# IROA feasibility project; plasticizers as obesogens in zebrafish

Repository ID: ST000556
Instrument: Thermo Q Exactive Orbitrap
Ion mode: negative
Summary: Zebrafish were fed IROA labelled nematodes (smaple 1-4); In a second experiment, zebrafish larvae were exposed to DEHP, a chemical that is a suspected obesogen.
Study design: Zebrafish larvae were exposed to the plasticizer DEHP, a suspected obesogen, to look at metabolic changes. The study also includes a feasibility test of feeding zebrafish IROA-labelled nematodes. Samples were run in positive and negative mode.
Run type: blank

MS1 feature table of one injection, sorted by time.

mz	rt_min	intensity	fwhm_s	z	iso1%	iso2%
170.942	2.65	1.5e4	2	-	-	-
115.015	2.65	5.4e3	5	-	-	-
102.020	2.65	5.8e3	2	-	-	-
318.829	2.66	5.9e3	3	-	-	-
198.894	2.66	6.3e3	7	-	-	-
310.932	2.67	1.3e4	1	-	-	-
298.916	2.67	1.0e4	6	-	-	-
308.930	2.68	9.4e3	3	-	-	-
102.949	2.68	6.3e3	3	-	-	-
170.942	2.68	1.4e4	2	-	-	-
152.978	2.69	1.5e4	4	-	-	-
92.025	2.69	9.9e3	1	-	-	-
286.933	2.69	9.9e3	1	-	-	-
440.886	2.69	6.1e3	6	-	-	-
202.970	2.69	1.5e4	2	-	-	-
446.900	2.70	5.7e3	4	-	-	-
92.007	2.70	4.1e4	5	-	-	-
156.962	2.70	9.7e3	5	-	-	-
211.981	2.70	5.6e3	2	-	-	-
219.950	2.71	5.8e3	4	-	-	-
178.977	2.71	9.3e3	2	-	-	-
113.989	2.71	1.9e4	12	-	-	-
352.931	2.71	5.4e3	9	-	-	-
219.893	2.72	1.3e4	3	-	-	-
115.015	2.72	9.9e3	3	-	-	-
149.009	2.72	5.8e3	5	-	-	-
100.988	2.72	3.2e4	3	-	-	-
278.980	2.73	1.5e4	3	-	-	-
114.019	2.73	1.2e4	5	-	-	-
286.933	2.73	9.7e3	1	-	-	-
246.970	2.73	6.1e3	15	-	-	-
231.932	2.73	5.4e3	11	-	-	-
524.863	2.74	5.7e3	3	-	-	-
312.895	2.74	1.3e4	1	-	-	-
302.899	2.74	9.9e3	3	-	-	-
157.979	2.74	5.9e3	5	-	-	-
160.842	2.75	5.5e3	3	-	-	-
221.941	2.75	1.2e4	2	-	-	-
231.978	2.75	1.1e4	3	-	-	-
94.980	2.75	6.2e3	14	-	-	-
330.923	2.75	1.0e4	2	-	-	-
446.900	2.77	9.1e3	7	-	-	-
238.878	2.78	1.3e4	1	-	-	-
148.025	2.78	1.0e4	2	-	-	-
98.024	2.79	1.2e4	6	-	-	-
298.916	2.79	1.1e4	3	-	-	-
290.948	2.79	1.2e4	3	-	-	-
103.003	2.80	1.4e4	3	-	-	-
160.842	2.81	1.1e4	1	-	-	-
136.932	2.81	5.4e3	3	-	-	-
340.937	2.82	8.9e3	2	-	-	-
100.988	2.82	3.7e4	2	-	-	-
132.995	2.82	1.5e4	2	-	-	-
162.839	2.82	1.0e4	5	-	-	-
102.949	2.82	9.1e3	2	-	-	-
306.944	2.82	5.9e3	4	-	-	-
127.015	2.83	5.6e3	2	-	-	-
216.939	2.83	8.6e3	7	-	-	-
91.995	2.83	5.5e3	1	-	-	-
88.899	2.84	4.0e4	2	-	-	-
196.941	2.84	5.7e3	5	-	-	-
100.988	2.84	3.7e4	4	-	-	-
80.974	2.84	2.9e4	149	-	-	-
246.944	2.84	1.3e4	2	-	-	-
200.975	2.84	7.4e3	3	-	-	-
144.945	2.85	5.8e3	8	-	-	-
157.979	2.85	6.1e3	3	-	-	-
92.025	2.86	5.4e3	1	-	-	-
352.931	2.86	5.8e3	3	-	-	-
178.884	2.86	9.8e3	2	-	-	-
198.894	2.87	1.2e4	3	-	-	-
180.999	2.87	1.1e4	1	-	-	-
259.876	2.87	1.9e4	3	-	-	-
78.958	2.87	1.3e4	2	-	-	-
150.962	2.88	1.1e4	4	-	-	-
111.020	2.88	6.0e3	1	-	-	-
90.980	2.88	5.4e3	6	-	-	-
115.015	2.89	9.8e3	11	-	-	-
224.963	2.89	1.2e4	2	-	-	-
148.025	2.90	1.1e4	3	-	-	-
318.829	2.90	5.6e3	3	-	-	-
92.007	2.90	4.4e4	20	-	-	-
98.024	2.90	1.3e4	2	-	-	-
156.962	2.90	1.0e4	3	-	-	-
238.877	2.91	1.1e4	2	-	-	-
172.970	2.91	1.4e4	4	-	-	-
263.939	2.93	9.3e3	3	-	-	-
256.902	2.93	6.0e3	7	-	-	-
232.914	2.93	5.7e3	2	-	-	-
102.949	2.94	5.6e3	4	-	-	-
162.988	2.94	5.6e3	3	-	-	-
302.899	2.94	5.4e3	6	-	-	-
184.970	2.94	9.9e3	9	-	-	-
268.953	2.95	1.3e4	3	-	-	-
220.948	2.95	5.9e3	2	-	-	-
91.995	2.95	5.5e3	3	-	-	-
84.009	2.95	2.4e4	18	-	-	-
312.895	2.95	1.4e4	8	-	-	-
111.973	2.95	1.2e4	1	-	-	-
157.979	2.95	6.2e3	5	-	-	-
100.988	2.96	3.8e4	5	-	-	-
136.932	2.96	6.1e3	1	-	-	-
198.894	2.98	1.4e4	3	-	-	-
160.842	2.98	1.0e4	5	-	-	-
304.914	2.98	1.7e4	3	-	-	-
352.931	2.98	6.6e3	6	-	-	-
231.978	2.98	5.5e3	2	-	-	-
246.971	2.98	1.2e4	1	-	-	-
130.014	2.99	1.1e4	1	-	-	-
144.944	2.99	9.2e3	2	-	-	-
178.978	2.99	8.0e3	3	-	-	-
302.899	3.00	6.0e3	6	-	-	-
286.933	3.01	1.0e4	6	-	-	-
256.902	3.01	6.2e3	3	-	-	-
92.025	3.02	9.1e3	3	-	-	-
278.981	3.02	1.7e4	2	-	-	-
160.918	3.03	1.2e4	2	-	-	-
157.979	3.03	5.7e3	6	-	-	-
100.988	3.03	3.7e4	2	-	-	-
268.953	3.04	1.4e4	2	-	-	-
102.949	3.04	1.0e4	3	-	-	-
440.884	3.04	9.5e3	7	-	-	-
120.002	3.04	9.2e3	9	-	-	-
219.893	3.05	1.3e4	2	-	-	-
230.976	3.05	5.4e3	4	-	-	-
298.916	3.06	1.2e4	3	-	-	-
130.014	3.06	6.6e3	5	-	-	-
446.900	3.06	6.5e3	9	-	-	-
231.932	3.07	5.9e3	9	-	-	-
352.931	3.07	6.2e3	10	-	-	-
170.921	3.07	6.1e3	9	-	-	-
94.980	3.08	9.2e3	7	-	-	-
263.939	3.08	5.6e3	5	-	-	-
246.970	3.09	1.0e4	4	-	-	-
146.967	3.09	5.4e3	2	-	-	-
328.907	3.09	1.4e4	2	-	-	-
162.989	3.10	5.5e3	7	-	-	-
144.923	3.10	1.4e4	3	-	-	-
78.958	3.10	1.4e4	3	-	-	-
310.931	3.10	1.2e4	3	-	-	-
92.007	3.11	3.7e4	2	-	-	-
115.999	3.11	5.6e3	2	-	-	-
114.019	3.12	1.1e4	9	-	-	-
160.842	3.12	1.1e4	2	-	-	-
224.963	3.13	1.5e4	2	-	-	-
248.960	3.13	1.4e4	2	-	-	-
162.839	3.13	5.7e3	2	-	-	-
219.893	3.13	1.1e4	3	-	-	-
92.007	3.14	4.2e4	9	-	-	-
100.988	3.14	3.4e4	1	-	-	-
178.977	3.14	9.0e3	2	-	-	-
196.941	3.14	6.1e3	2	-	-	-
88.901	3.14	2.7e4	2	-	-	-
263.939	3.14	1.1e4	3	-	-	-
101.007	3.15	6.2e3	3	-	-	-
310.931	3.15	9.8e3	6	-	-	-
156.962	3.15	6.5e3	13	-	-	-
100.988	3.16	3.2e4	2	-	-	-
172.970	3.16	1.2e4	3	-	-	-
231.978	3.16	8.2e3	16	-	-	-
286.934	3.17	6.2e3	2	-	-	-
91.995	3.18	5.4e3	1	-	-	-
216.939	3.18	7.0e3	14	-	-	-
88.901	3.19	4.1e4	3	-	-	-
268.953	3.19	1.4e4	1	-	-	-
308.915	3.19	1.2e4	2	-	-	-
156.962	3.19	1.0e4	1	-	-	-
100.988	3.19	4.2e4	2	-	-	-
222.936	3.20	1.1e4	3	-	-	-
178.977	3.20	1.1e4	2	-	-	-
302.899	3.20	9.5e3	3	-	-	-
82.971	3.21	1.5e4	1	-	-	-
180.999	3.21	6.1e3	2	-	-	-
219.893	3.21	1.1e4	5	-	-	-
148.954	3.22	1.5e4	4	-	-	-
222.947	3.22	1.4e4	2	-	-	-
536.896	3.22	5.5e3	2	-	-	-
100.988	3.23	4.2e4	3	-	-	-
89.024	3.23	1.8e4	6	-	-	-
256.902	3.23	9.9e3	8	-	-	-
132.030	3.23	1.2e4	3	-	-	-
162.988	3.23	9.0e3	2	-	-	-
446.899	3.23	6.2e3	9	-	-	-
229.963	3.23	6.0e3	3	-	-	-
178.884	3.24	5.4e3	3	-	-	-
144.975	3.24	1.3e4	1	-	-	-
91.026	3.24	5.4e3	12	-	-	-
94.980	3.25	1.0e4	9	-	-	-
263.939	3.25	5.5e3	7	-	-	-
120.002	3.25	1.1e4	6	-	-	-
102.949	3.25	6.0e3	3	-	-	-
100.988	3.26	4.0e4	3	-	-	-
312.895	3.26	1.4e4	2	-	-	-
286.934	3.26	1.2e4	3	-	-	-
246.970	3.26	5.6e3	10	-	-	-
231.932	3.26	5.4e3	6	-	-	-
202.970	3.28	1.3e4	3	-	-	-
115.015	3.28	6.2e3	6	-	-	-
162.839	3.28	5.9e3	5	-	-	-
102.949	3.29	1.1e4	1	-	-	-
306.944	3.29	6.6e3	6	-	-	-
254.884	3.29	6.6e3	2	-	-	-
352.931	3.29	6.5e3	18	-	-	-
196.941	3.29	6.2e3	4	-	-	-
259.875	3.29	1.6e4	1	-	-	-
330.924	3.30	1.2e4	2	-	-	-
144.945	3.30	9.0e3	3	-	-	-
290.947	3.30	1.2e4	3	-	-	-
219.949	3.30	5.9e3	2	-	-	-
89.077	3.31	3.6e4	3	-	-	-
440.886	3.31	5.7e3	3	-	-	-
238.878	3.33	1.4e4	2	-	-	-
156.962	3.33	5.7e3	5	-	-	-
102.949	3.33	5.5e3	2	-	-	-
101.007	3.33	7.5e3	2	-	-	-
88.901	3.33	2.9e4	4	-	-	-
259.875	3.34	1.8e4	2	-	-	-
132.030	3.34	1.3e4	3	-	-	-
290.933	3.34	5.6e3	9	-	-	-
307.928	3.35	2.2e4	18	-	-	-
115.015	3.35	5.7e3	7	-	-	-
208.947	3.36	1.6e4	3	-	-	-
259.876	3.36	2.2e4	4	-	-	-
219.893	3.37	1.3e4	2	-	-	-
100.985	3.37	1.3e4	2	-	-	-
144.975	3.37	1.2e4	4	-	-	-
103.999	3.37	5.9e3	7	-	-	-
146.967	3.37	5.5e3	6	-	-	-
536.897	3.38	1.1e4	2	-	-	-
308.915	3.38	6.1e3	6	-	-	-
240.910	3.38	2.7e4	206	-	-	-
224.963	3.38	1.3e4	2	-	-	-
92.007	3.38	3.8e4	11	-	-	-
118.015	3.38	2.1e4	10	-	-	-
230.976	3.38	6.7e3	3	-	-	-
231.932	3.38	6.6e3	3	-	-	-
100.988	3.39	3.9e4	2	-	-	-
102.020	3.39	5.4e3	4	-	-	-
304.914	3.40	1.9e4	6	-	-	-
318.829	3.40	6.0e3	3	-	-	-
160.842	3.41	1.0e4	2	-	-	-
156.963	3.42	1.1e4	1	-	-	-
152.978	3.42	1.5e4	4	-	-	-
82.971	3.42	1.2e4	3	-	-	-
178.977	3.43	8.8e3	4	-	-	-
162.988	3.43	7.7e3	9	-	-	-
308.930	3.43	6.5e3	3	-	-	-
278.980	3.43	1.2e4	2	-	-	-
306.944	3.43	5.6e3	2	-	-	-
78.959	3.43	1.7e4	3	-	-	-
162.982	3.43	1.5e4	4	-	-	-
216.939	3.43	7.7e3	11	-	-	-
446.901	3.43	5.7e3	5	-	-	-
256.902	3.45	1.1e4	4	-	-	-
259.876	3.46	1.8e4	3	-	-	-
88.901	3.46	4.5e4	4	-	-	-
115.999	3.46	6.0e3	10	-	-	-
100.988	3.46	4.0e4	5	-	-	-
232.913	3.47	6.3e3	5	-	-	-
284.917	3.47	1.9e4	13	-	-	-
215.010	3.47	1.6e4	3	-	-	-
231.931	3.47	5.6e3	2	-	-	-
132.995	3.48	1.4e4	2	-	-	-
102.949	3.48	1.1e4	2	-	-	-
308.930	3.48	5.6e3	1	-	-	-
290.933	3.48	5.9e3	3	-	-	-
120.002	3.48	5.3e3	2	-	-	-
92.007	3.49	4.2e4	5	-	-	-
111.973	3.49	1.2e4	3	-	-	-
178.884	3.49	5.6e3	3	-	-	-
306.944	3.49	6.3e3	2	-	-	-
446.900	3.49	6.1e3	2	-	-	-
334.878	3.49	5.5e3	3	-	-	-
198.894	3.50	1.0e4	2	-	-	-
308.915	3.50	5.9e3	5	-	-	-
100.988	3.51	3.9e4	3	-	-	-
78.958	3.51	1.4e4	3	-	-	-
114.019	3.51	1.3e4	2	-	-	-
127.015	3.51	5.6e3	5	-	-	-
231.978	3.51	6.2e3	5	-	-	-
94.980	3.52	1.0e4	6	-	-	-
102.948	3.52	5.4e3	2	-	-	-
160.842	3.53	5.7e3	14	-	-	-
115.015	3.53	5.6e3	3	-	-	-
230.976	3.53	6.4e3	2	-	-	-
278.981	3.54	1.4e4	2	-	-	-
172.970	3.54	1.4e4	2	-	-	-
198.894	3.55	1.1e4	2	-	-	-
178.949	3.55	1.4e4	8	-	-	-
306.944	3.56	5.8e3	1	-	-	-
113.989	3.56	1.9e4	9	-	-	-
219.893	3.56	1.1e4	3	-	-	-
231.932	3.56	6.1e3	6	-	-	-
100.988	3.57	3.8e4	3	-	-	-
344.879	3.57	1.1e4	3	-	-	-
103.999	3.57	1.0e4	2	-	-	-
102.948	3.57	6.1e3	2	-	-	-
164.957	3.58	1.9e4	4	-	-	-
111.973	3.58	1.0e4	3	-	-	-
101.007	3.58	8.8e3	3	-	-	-
290.933	3.58	5.6e3	4	-	-	-
313.945	3.59	1.0e4	3	-	-	-
100.985	3.60	1.6e4	2	-	-	-
221.941	3.60	1.3e4	1	-	-	-
310.932	3.60	6.4e3	6	-	-	-
308.930	3.60	5.7e3	1	-	-	-
88.902	3.60	3.7e4	2	-	-	-
306.944	3.60	5.5e3	2	-	-	-
140.986	3.61	1.3e4	1	-	-	-
115.999	3.61	5.4e3	1	-	-	-
115.015	3.62	9.5e3	6	-	-	-
216.939	3.62	6.6e3	3	-	-	-
238.878	3.63	1.3e4	1	-	-	-
114.019	3.63	1.1e4	3	-	-	-
100.988	3.63	3.6e4	3	-	-	-
94.980	3.63	1.0e4	3	-	-	-
90.980	3.63	5.5e3	11	-	-	-
256.903	3.63	1.2e4	1	-	-	-
156.963	3.63	1.1e4	6	-	-	-
330.923	3.63	1.0e4	2	-	-	-
180.999	3.63	5.6e3	3	-	-	-
374.913	3.64	1.0e4	2	-	-	-
127.015	3.64	6.2e3	2	-	-	-
92.007	3.65	4.5e4	9	-	-	-
290.933	3.65	5.4e3	7	-	-	-
259.876	3.65	1.8e4	6	-	-	-
148.954	3.65	1.4e4	1	-	-	-
211.981	3.65	5.5e3	2	-	-	-
308.931	3.66	5.5e3	3	-	-	-
157.979	3.66	5.6e3	3	-	-	-
306.944	3.66	6.1e3	3	-	-	-
114.989	3.66	5.7e3	6	-	-	-
120.002	3.66	5.7e3	5	-	-	-
310.933	3.67	1.1e4	2	-	-	-
268.953	3.67	1.4e4	2	-	-	-
100.988	3.68	4.0e4	3	-	-	-
83.024	3.68	2.0e4	3	-	-	-
162.989	3.68	6.2e3	9	-	-	-
229.963	3.69	6.0e3	2	-	-	-
127.015	3.69	5.6e3	6	-	-	-
286.933	3.70	5.7e3	4	-	-	-
115.999	3.70	5.5e3	2	-	-	-
88.901	3.70	2.4e4	2	-	-	-
130.014	3.70	1.1e4	2	-	-	-
94.980	3.71	9.4e3	2	-	-	-
231.978	3.71	6.4e3	11	-	-	-
219.893	3.71	1.4e4	1	-	-	-
304.914	3.72	1.7e4	4	-	-	-
184.970	3.73	6.2e3	12	-	-	-
259.876	3.73	1.8e4	3	-	-	-
246.970	3.73	1.0e4	2	-	-	-
100.988	3.74	3.9e4	2	-	-	-
132.995	3.75	1.4e4	3	-	-	-
446.900	3.75	5.3e3	4	-	-	-
530.880	3.75	1.4e4	2	-	-	-
286.934	3.75	5.8e3	1	-	-	-
101.007	3.76	1.1e4	2	-	-	-
90.980	3.76	5.7e3	1	-	-	-
89.077	3.76	4.4e4	1	-	-	-
92.007	3.76	4.0e4	12	-	-	-
198.894	3.77	1.0e4	3	-	-	-
238.877	3.77	1.2e4	2	-	-	-
146.946	3.78	2.2e4	4	-	-	-
120.002	3.79	6.7e3	2	-	-	-
148.944	3.79	6.1e3	7	-	-	-
302.899	3.80	5.8e3	4	-	-	-
100.988	3.80	4.0e4	2	-	-	-
344.879	3.81	1.2e4	2	-	-	-
263.939	3.81	1.1e4	3	-	-	-
115.015	3.81	6.0e3	5	-	-	-
259.875	3.82	1.7e4	2	-	-	-
196.941	3.82	5.4e3	4	-	-	-
100.988	3.83	4.1e4	2	-	-	-
330.922	3.83	1.1e4	3	-	-	-
160.842	3.83	1.2e4	6	-	-	-
156.962	3.83	5.9e3	6	-	-	-
306.944	3.83	6.5e3	13	-	-	-
290.933	3.83	6.3e3	4	-	-	-
138.965	3.84	1.7e4	3	-	-	-
222.936	3.84	1.2e4	1	-	-	-
290.947	3.84	1.3e4	1	-	-	-
446.899	3.84	6.4e3	3	-	-	-
230.976	3.85	5.7e3	2	-	-	-
231.932	3.85	5.5e3	3	-	-	-
89.024	3.85	2.1e4	3	-	-	-
170.942	3.85	1.4e4	1	-	-	-
130.014	3.85	1.1e4	3	-	-	-
150.962	3.86	1.3e4	3	-	-	-
198.894	3.86	1.1e4	3	-	-	-
308.930	3.86	5.4e3	2	-	-	-
152.978	3.86	1.3e4	1	-	-	-
100.988	3.86	4.0e4	2	-	-	-
178.884	3.86	5.4e3	3	-	-	-
278.980	3.87	1.6e4	3	-	-	-
132.995	3.87	1.6e4	3	-	-	-
215.010	3.88	1.2e4	2	-	-	-
290.948	3.88	1.1e4	1	-	-	-
230.976	3.88	5.8e3	5	-	-	-
302.899	3.88	5.7e3	4	-	-	-
446.899	3.89	6.1e3	7	-	-	-
